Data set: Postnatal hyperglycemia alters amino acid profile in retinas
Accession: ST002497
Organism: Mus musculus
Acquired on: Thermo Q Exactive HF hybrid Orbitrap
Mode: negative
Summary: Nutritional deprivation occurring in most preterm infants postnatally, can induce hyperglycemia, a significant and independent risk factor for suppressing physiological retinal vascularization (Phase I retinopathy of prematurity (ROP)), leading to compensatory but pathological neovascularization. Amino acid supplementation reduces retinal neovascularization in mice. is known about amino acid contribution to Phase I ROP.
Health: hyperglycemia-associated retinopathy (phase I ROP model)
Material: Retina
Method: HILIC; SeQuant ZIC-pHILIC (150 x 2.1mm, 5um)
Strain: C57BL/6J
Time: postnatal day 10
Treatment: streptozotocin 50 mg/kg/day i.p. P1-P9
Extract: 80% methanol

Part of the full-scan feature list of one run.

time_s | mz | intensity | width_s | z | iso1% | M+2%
1528 | 222.8572 | 1.9e4 | 5 | - | - | -
1528 | 116.8898 | 1.8e4 | 12 | - | - | -
1530 | 236.7934 | 6.4e4 | 13 | - | - | -
1530 | 190.8909 | 2.4e4 | 27 | - | - | -
1530 | 416.7637 | 1.7e4 | 30 | - | - | -
1531 | 140.0038 | 7.6e4 | 13 | - | - | -
1531 | 236.9256 | 6.7e4 | 19 | - | - | -
1531 | 198.9542 | 5.4e4 | 17 | - | - | -
1531 | 120.9985 | 3.3e4 | 27 | - | - | -
1531 | 676.6408 | 3.1e4 | 24 | - | - | -
1532 | 160.9846 | 1.1e5 | 13 | - | - | -
1532 | 140.9714 | 2.5e4 | 32 | - | - | -
1532 | 812.5543 | 1.7e4 | 11 | - | - | -
1533 | 134.9148 | 2.9e4 | 47 | - | - | -
1535 | 116.9816 | 1.5e5 | 9 | - | - | -
1535 | 96.9762 | 4.8e4 | 5 | - | - | -
1535 | 161.9435 | 2.2e4 | 63 | - | - | -
1535 | 314.8507 | 1.9e4 | 25 | - | - | -
1536 | 116.9354 | 1.4e5 | 13 | - | - | -
1536 | 625.6633 | 1.8e4 | 12 | 1 | 61 | -
1536 | 156.9384 | 1.6e4 | 53 | - | - | -
1547 | 95.9791 | 8.6e4 | 33 | - | - | -
1547 | 91.0388 | 2.9e4 | 41 | - | - | -
1556 | 398.7917 | 2.2e4 | 15 | - | - | -
1556 | 480.7376 | 2.1e4 | 15 | - | - | -
1559 | 94.9964 | 2.4e4 | 19 | - | - | -
1560 | 342.8251 | 5.9e4 | 18 | - | - | -
1560 | 404.8256 | 2.5e4 | 14 | - | - | -
1560 | 464.7636 | 2.1e4 | 14 | - | - | -
1560 | 376.8009 | 1.7e4 | 17 | - | - | -
1562 | 382.8178 | 2.4e4 | 18 | - | - | -
1562 | 320.8345 | 2.0e4 | 19 | - | - | -
1563 | 304.8693 | 3.1e4 | 22 | - | - | -
1564 | 260.8794 | 9.3e4 | 21 | - | - | -
1564 | 326.8512 | 5.4e4 | 26 | - | - | -
1566 | 360.8271 | 2.6e4 | 19 | - | - | -
1566 | 448.7897 | 2.1e4 | 15 | - | - | -
1567 | 178.9331 | 5.5e4 | 37 | - | - | -
1569 | 366.8437 | 3.1e4 | 29 | - | - | -
1570 | 426.7985 | 1.9e4 | 26 | - | - | -
1571 | 278.8811 | 3.2e4 | 55 | - | - | -
1571 | 432.8157 | 1.9e4 | 34 | - | - | -
1573 | 94.9959 | 2.3e4 | 14 | - | - | -
1573 | 91.0365 | 2.0e4 | 11 | - | - | -
1574 | 244.9053 | 1.0e5 | 52 | - | - | -
1574 | 238.8883 | 6.0e4 | 41 | - | - | -
1574 | 93.0177 | 5.1e4 | 25 | - | - | -
1576 | 288.8953 | 1.9e4 | 58 | - | - | -
1576 | 107.0351 | 1.7e4 | 8 | - | - | -
1577 | 106.0399 | 9.9e4 | 10 | - | - | -
1580 | 91.0387 | 2.5e4 | 15 | - | - | -
1581 | 310.8774 | 5.9e4 | 55 | - | - | -
1582 | 91.0054 | 1.9e4 | 7 | - | - | -
1584 | 114.9352 | 3.6e4 | 21 | - | - | -
1584 | 94.9630 | 2.6e4 | 11 | - | - | -
1584 | 416.8418 | 2.3e4 | 72 | - | - | -
1584 | 410.8248 | 2.2e4 | 69 | - | - | -
1584 | 304.8605 | 1.9e4 | 40 | - | - | -
1585 | 350.8699 | 3.2e4 | 61 | - | - | -
1587 | 344.8530 | 3.5e4 | 58 | - | - | -
1587 | 94.9963 | 2.4e4 | 12 | - | - | -
1589 | 96.9762 | 7.1e4 | 204 | - | - | -
1591 | 194.9514 | 1.8e4 | 26 | - | - | -
1592 | 91.0050 | 2.0e4 | 8 | - | - | -
1596 | 93.0177 | 5.0e4 | 8 | - | - | -
1596 | 91.0364 | 2.0e4 | 19 | - | - | -
1598 | 114.9352 | 3.6e4 | 51 | - | - | -
1598 | 94.9958 | 2.4e4 | 14 | - | - | -
1603 | 92.0242 | 3.3e4 | 28 | - | - | -
1603 | 94.9626 | 2.3e4 | 10 | - | - | -
1604 | 93.0177 | 4.9e4 | 14 | - | - | -
1610 | 96.9589 | 1.4e5 | 90 | - | - | -
1614 | 91.0368 | 1.9e4 | 8 | - | - | -
1620 | 154.9463 | 3.0e4 | 70 | - | - | -
1624 | 91.0051 | 2.0e4 | 57 | - | - | -
1625 | 93.0177 | 4.8e4 | 17 | - | - | -
1635 | 94.9631 | 2.4e4 | 7 | - | - | -
1635 | 91.0367 | 2.0e4 | 7 | - | - | -
1642 | 96.9589 | 1.4e5 | 28 | - | - | -
1642 | 93.0177 | 5.3e4 | 18 | - | - | -
1646 | 114.9352 | 3.5e4 | 113 | - | - | -
1647 | 106.0398 | 1.4e5 | 19 | 1 | 5 | -
1647 | 107.0351 | 2.5e4 | 19 | - | - | -
1653 | 92.0242 | 4.2e4 | 37 | - | - | -
1653 | 94.9631 | 2.3e4 | 10 | - | - | -
1653 | 94.9965 | 2.1e4 | 12 | - | - | -
1654 | 91.0367 | 2.0e4 | 10 | - | - | -
1658 | 93.0177 | 5.2e4 | 10 | - | - | -
1661 | 94.9625 | 2.1e4 | 10 | - | - | -
1662 | 91.0388 | 2.7e4 | 72 | - | - | -
1665 | 94.9963 | 2.2e4 | 8 | - | - | -
1667 | 93.0177 | 5.6e4 | 17 | - | - | -
1669 | 94.9959 | 2.2e4 | 12 | - | - | -
1672 | 91.0388 | 2.9e4 | 19 | - | - | -
1687 | 94.9962 | 2.2e4 | 15 | - | - | -
1691 | 94.9965 | 2.0e4 | 12 | - | - | -
1693 | 91.0054 | 2.0e4 | 17 | - | - | -
1694 | 92.0242 | 3.6e4 | 44 | - | - | -
1696 | 93.0177 | 5.3e4 | 25 | - | - | -
1696 | 94.9631 | 2.8e4 | 26 | - | - | -
1703 | 154.9463 | 3.2e4 | 81 | - | - | -
1709 | 94.9625 | 2.2e4 | 17 | - | - | -
1709 | 91.0050 | 2.0e4 | 11 | - | - | -
1712 | 93.0177 | 5.4e4 | 8 | - | - | -
1712 | 91.0388 | 2.4e4 | 14 | - | - | -
1718 | 94.9961 | 2.2e4 | 17 | - | - | -
1718 | 91.0363 | 2.1e4 | 23 | - | - | -
1723 | 93.0177 | 5.4e4 | 8 | - | - | -
1723 | 91.0050 | 2.1e4 | 8 | - | - | -
1727 | 94.9631 | 2.6e4 | 8 | - | - | -
1729 | 93.0177 | 6.0e4 | 11 | - | - | -
1732 | 91.0051 | 2.1e4 | 19 | - | - | -
1737 | 91.0368 | 2.0e4 | 8 | - | - | -
1738 | 93.0177 | 5.5e4 | 7 | - | - | -
1741 | 91.0362 | 1.7e4 | 7 | - | - | -
1747 | 93.0177 | 5.3e4 | 14 | - | - | -
1752 | 154.9463 | 3.0e4 | 61 | - | - | -
1760 | 96.9762 | 6.3e4 | 57 | - | - | -
1762 | 93.0177 | 5.0e4 | 8 | - | - | -
1762 | 92.0242 | 3.8e4 | 80 | - | - | -
1772 | 93.0177 | 5.8e4 | 10 | - | - | -
1773 | 94.9966 | 1.8e4 | 10 | - | - | -
1776 | 91.0364 | 2.2e4 | 23 | - | - | -
1777 | 93.0177 | 5.6e4 | 7 | - | - | -
1777 | 91.0388 | 2.8e4 | 17 | - | - | -
1777 | 94.9960 | 2.2e4 | 21 | - | - | -
1792 | 93.0177 | 5.3e4 | 7 | - | - | -
1798 | 93.0177 | 5.7e4 | 6 | - | - | -
